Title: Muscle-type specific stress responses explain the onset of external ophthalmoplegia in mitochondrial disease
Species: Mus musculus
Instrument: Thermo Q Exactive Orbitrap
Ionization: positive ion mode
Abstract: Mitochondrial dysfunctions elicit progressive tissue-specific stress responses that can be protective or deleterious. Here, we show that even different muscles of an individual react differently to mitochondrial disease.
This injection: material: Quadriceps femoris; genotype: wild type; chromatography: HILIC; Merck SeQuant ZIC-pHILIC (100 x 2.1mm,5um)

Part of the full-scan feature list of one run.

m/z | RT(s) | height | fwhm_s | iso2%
128.954 | 9 | 7.9e6 | 5 | -
128.954 | 13 | 9.5e6 | 6 | -
64.016 | 17 | 2.7e6 | 7 | -
128.954 | 19 | 1.0e7 | 6 | -
62.982 | 19 | 4.4e6 | 17 | -
83.060 | 19 | 3.9e6 | 6 | -
74.096 | 30 | 5.2e6 | 4 | -
128.954 | 31 | 1.2e7 | 11 | -
83.060 | 33 | 3.4e6 | 4 | -
74.096 | 34 | 6.2e6 | 7 | -
62.982 | 34 | 5.6e6 | 10 | -
64.016 | 34 | 4.8e6 | 14 | -
83.060 | 34 | 4.7e6 | 13 | -
62.982 | 43 | 7.0e6 | 13 | -
118.086 | 43 | 3.0e6 | 42 | -
83.060 | 44 | 5.1e6 | 18 | -
64.016 | 44 | 4.2e6 | 5 | -
74.096 | 46 | 5.2e6 | 27 | -
64.016 | 52 | 4.0e6 | 10 | -
62.982 | 56 | 5.8e6 | 5 | -
64.016 | 56 | 3.9e6 | 14 | -
83.060 | 62 | 3.8e6 | 6 | -
74.096 | 66 | 3.4e6 | 4 | -
83.060 | 68 | 4.0e6 | 10 | -
62.982 | 71 | 6.5e6 | 19 | -
64.016 | 71 | 4.1e6 | 6 | -
74.096 | 71 | 3.4e6 | 7 | -
128.954 | 72 | 2.1e7 | 23 | -
128.954 | 79 | 2.3e7 | 7 | -
168.946 | 79 | 5.3e6 | 43 | -
74.096 | 83 | 3.6e6 | 26 | -
83.060 | 84 | 4.2e6 | 7 | -
62.982 | 86 | 7.2e6 | 17 | -
64.016 | 86 | 4.7e6 | 10 | -
168.946 | 90 | 8.8e6 | 23 | 1
234.918 | 90 | 5.3e6 | 36 | -
274.910 | 90 | 3.6e6 | 31 | 2
62.982 | 93 | 7.3e6 | 11 | -
128.954 | 97 | 2.7e7 | 11 | -
62.982 | 98 | 7.3e6 | 7 | -
74.096 | 98 | 3.0e6 | 14 | -
128.954 | 102 | 2.5e7 | 11 | -
300.199 | 109 | 1.1e7 | 16 | -
638.337 | 109 | 3.6e6 | 11 | 9
384.772 | 110 | 3.1e6 | 13 | -
338.342 | 112 | 4.7e7 | 15 | 3
321.240 | 112 | 1.1e7 | 13 | -
355.368 | 112 | 2.6e6 | 15 | -
299.258 | 113 | 3.3e7 | 13 | 2
316.285 | 113 | 1.3e7 | 13 | 2
336.326 | 113 | 4.3e6 | 17 | -
675.676 | 113 | 2.7e6 | 12 | 11
352.321 | 113 | 2.6e6 | 15 | -
163.112 | 115 | 1.9e7 | 12 | -
271.227 | 115 | 8.1e6 | 12 | -
454.291 | 115 | 5.1e6 | 16 | -
330.264 | 115 | 5.0e6 | 12 | -
313.237 | 115 | 4.8e6 | 13 | -
281.248 | 115 | 4.4e6 | 13 | -
295.227 | 116 | 7.4e6 | 13 | -
297.243 | 116 | 5.6e6 | 14 | -
293.209 | 117 | 3.3e6 | 14 | -
288.253 | 117 | 2.7e6 | 15 | -
353.266 | 118 | 2.7e6 | 19 | -
485.359 | 119 | 3.6e6 | 16 | -
374.254 | 120 | 2.7e6 | 14 | -
290.196 | 122 | 5.6e6 | 13 | -
249.148 | 123 | 3.0e6 | 15 | -
404.207 | 124 | 3.4e7 | 16 | -
243.183 | 124 | 2.4e7 | 21 | -
387.180 | 124 | 2.0e7 | 16 | 3
235.133 | 124 | 9.7e6 | 14 | -
177.055 | 124 | 8.9e6 | 13 | -
223.097 | 124 | 7.1e6 | 13 | -
149.023 | 124 | 6.5e6 | 13 | -
219.138 | 124 | 5.5e6 | 15 | -
432.238 | 124 | 4.4e6 | 16 | -
409.162 | 124 | 3.5e6 | 16 | -
301.249 | 124 | 3.3e6 | 15 | -
318.191 | 124 | 2.8e6 | 16 | -
330.227 | 124 | 2.7e6 | 15 | -
276.181 | 124 | 2.7e6 | 13 | -
163.112 | 125 | 5.8e7 | 7 | -
316.212 | 125 | 3.0e7 | 14 | 2
251.128 | 125 | 5.8e6 | 9 | -
236.165 | 125 | 5.0e6 | 14 | -
218.139 | 125 | 3.9e6 | 12 | -
201.112 | 127 | 3.6e6 | 10 | 8
228.196 | 129 | 1.2e7 | 14 | -
191.143 | 129 | 4.2e6 | 16 | -
204.123 | 129 | 3.7e6 | 10 | -
268.191 | 129 | 3.6e6 | 13 | -
233.117 | 129 | 3.2e6 | 14 | -
244.227 | 129 | 3.2e6 | 16 | -
217.122 | 129 | 3.0e6 | 15 | -
277.141 | 130 | 1.0e7 | 14 | -
202.180 | 130 | 3.8e6 | 13 | -
164.115 | 131 | 1.3e7 | 14 | -
251.185 | 131 | 5.7e6 | 10 | -
202.144 | 131 | 2.6e6 | 13 | -
